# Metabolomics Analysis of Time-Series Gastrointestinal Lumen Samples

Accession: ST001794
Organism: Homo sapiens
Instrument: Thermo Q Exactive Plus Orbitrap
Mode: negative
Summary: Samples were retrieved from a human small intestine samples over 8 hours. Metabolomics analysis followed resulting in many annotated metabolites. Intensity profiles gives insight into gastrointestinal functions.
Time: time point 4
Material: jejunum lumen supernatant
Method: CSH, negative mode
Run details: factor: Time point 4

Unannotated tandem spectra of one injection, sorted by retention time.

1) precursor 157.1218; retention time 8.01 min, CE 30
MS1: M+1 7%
Tall (> 20 %): [113.9246 / 157.1219 / 98.9376]
Medium (5–20 %): [75.0071 / 93.0524]
Short (≤ 5 %): [92.0490 / 139.8642 / 85.0487]

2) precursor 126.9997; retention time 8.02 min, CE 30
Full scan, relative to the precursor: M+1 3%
Tall (> 20 %): [99.9633 / 106.6539]

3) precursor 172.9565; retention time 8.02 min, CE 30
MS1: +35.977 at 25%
Tall (> 20 %): [154.9458 / 172.9565]

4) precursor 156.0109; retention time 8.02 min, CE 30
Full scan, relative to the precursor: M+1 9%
Tall (> 20 %): [156.0110 / 92.0490]
Short (≤ 5 %): [78.9719 / 79.9795]

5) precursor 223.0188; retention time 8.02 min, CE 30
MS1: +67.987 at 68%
Tall (> 20 %): [141.0154]
Short (≤ 5 %): [99.0048]

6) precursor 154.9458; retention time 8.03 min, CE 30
Tall (> 20 %): [154.9458]
Medium (5–20 %): [72.9914]
Short (≤ 5 %): [73.0281 / 146.3032 / 95.7497 / 94.1854]

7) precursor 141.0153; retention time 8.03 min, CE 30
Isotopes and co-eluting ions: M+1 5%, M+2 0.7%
Tall (> 20 %): [75.8967 / 117.4073 / 71.1445]

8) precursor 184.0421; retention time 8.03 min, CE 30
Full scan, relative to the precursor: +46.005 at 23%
Tall (> 20 %): [184.0421]
Medium (5–20 %): [166.0317 / 76.9684]
Short (≤ 5 %): [94.9787 / 182.0280 / 104.1085 / 78.9841 / 70.0530]

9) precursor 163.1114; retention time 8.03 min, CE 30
Tall (> 20 %): [163.1112 / 94.9792]
Short (≤ 5 %): [124.0650 / 76.9678]

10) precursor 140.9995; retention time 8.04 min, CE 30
Tall (> 20 %): [125.2175 / 117.4904 / 130.7050 / 132.2622 / 85.9184 / 91.4911 / 116.7896]

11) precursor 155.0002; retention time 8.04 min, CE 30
Tall (> 20 %): [72.9916]
Medium (5–20 %): [118.9182 / 152.9208]

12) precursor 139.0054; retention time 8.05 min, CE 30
Tall (> 20 %): [96.9585 / 139.0051]

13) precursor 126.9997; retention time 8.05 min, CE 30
Tall (> 20 %): [126.9038]

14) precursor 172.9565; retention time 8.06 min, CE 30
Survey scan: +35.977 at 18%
Tall (> 20 %): [154.9458]
Medium (5–20 %): [172.9564]
Short (≤ 5 %): [76.9684]

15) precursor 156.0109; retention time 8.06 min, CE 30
Tall (> 20 %): [156.0109 / 92.0490]
Short (≤ 5 %): [79.9794 / 78.9719]

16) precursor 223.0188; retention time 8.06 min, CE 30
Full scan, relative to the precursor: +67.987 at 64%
Tall (> 20 %): [141.0153]
Short (≤ 5 %): [99.0047 / 141.0515]

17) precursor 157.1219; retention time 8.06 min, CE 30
Tall (> 20 %): [157.1218 / 113.9247 / 98.9373]
Medium (5–20 %): [75.0071 / 93.0521]
Short (≤ 5 %): [89.0227 / 113.0952 / 96.9746 / 148.8692]

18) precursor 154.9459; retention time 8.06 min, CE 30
Tall (> 20 %): [154.9458]
Short (≤ 5 %): [72.9913 / 72.4954 / 88.9015 / 70.8472]

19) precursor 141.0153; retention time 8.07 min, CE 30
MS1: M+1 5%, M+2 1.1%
Tall (> 20 %): [80.7500]

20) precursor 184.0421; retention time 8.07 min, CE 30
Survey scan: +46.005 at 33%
Tall (> 20 %): [184.0420]
Medium (5–20 %): [166.0313 / 76.9683]
Short (≤ 5 %): [94.9787 / 182.0265]

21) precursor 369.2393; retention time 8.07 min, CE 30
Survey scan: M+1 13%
Tall (> 20 %): [203.1712 / 362.9671 / 98.5575 / 138.4642 / 86.6865 / 81.0462]

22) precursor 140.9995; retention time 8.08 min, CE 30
Tall (> 20 %): [71.6558 / 113.3315]

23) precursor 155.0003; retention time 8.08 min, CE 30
Tall (> 20 %): [72.9915]
Medium (5–20 %): [73.0275 / 94.9789]

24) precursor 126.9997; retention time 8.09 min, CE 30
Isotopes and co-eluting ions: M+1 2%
Tall (> 20 %): [110.7869 / 124.2129]

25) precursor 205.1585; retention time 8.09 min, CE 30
Tall (> 20 %): [205.1585]
Short (≤ 5 %): [96.2817 / 106.3236 / 97.6184 / 84.1000]

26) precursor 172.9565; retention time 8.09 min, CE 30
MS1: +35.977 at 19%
Tall (> 20 %): [154.9458 / 172.9564]

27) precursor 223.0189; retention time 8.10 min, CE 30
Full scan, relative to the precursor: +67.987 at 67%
Tall (> 20 %): [141.0154]
Short (≤ 5 %): [116.9712 / 141.0519]

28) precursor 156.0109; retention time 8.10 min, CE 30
Tall (> 20 %): [156.0109 / 92.0489]
Short (≤ 5 %): [79.9794 / 78.9715]

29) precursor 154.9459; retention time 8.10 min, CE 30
Tall (> 20 %): [154.9458]
Medium (5–20 %): [72.9914]
Short (≤ 5 %): [105.0689 / 96.0445]

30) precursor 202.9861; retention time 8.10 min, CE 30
Tall (> 20 %): [174.9911 / 160.9753 / 202.9857]
Medium (5–20 %): [132.9804]
Short (≤ 5 %): [121.0284]
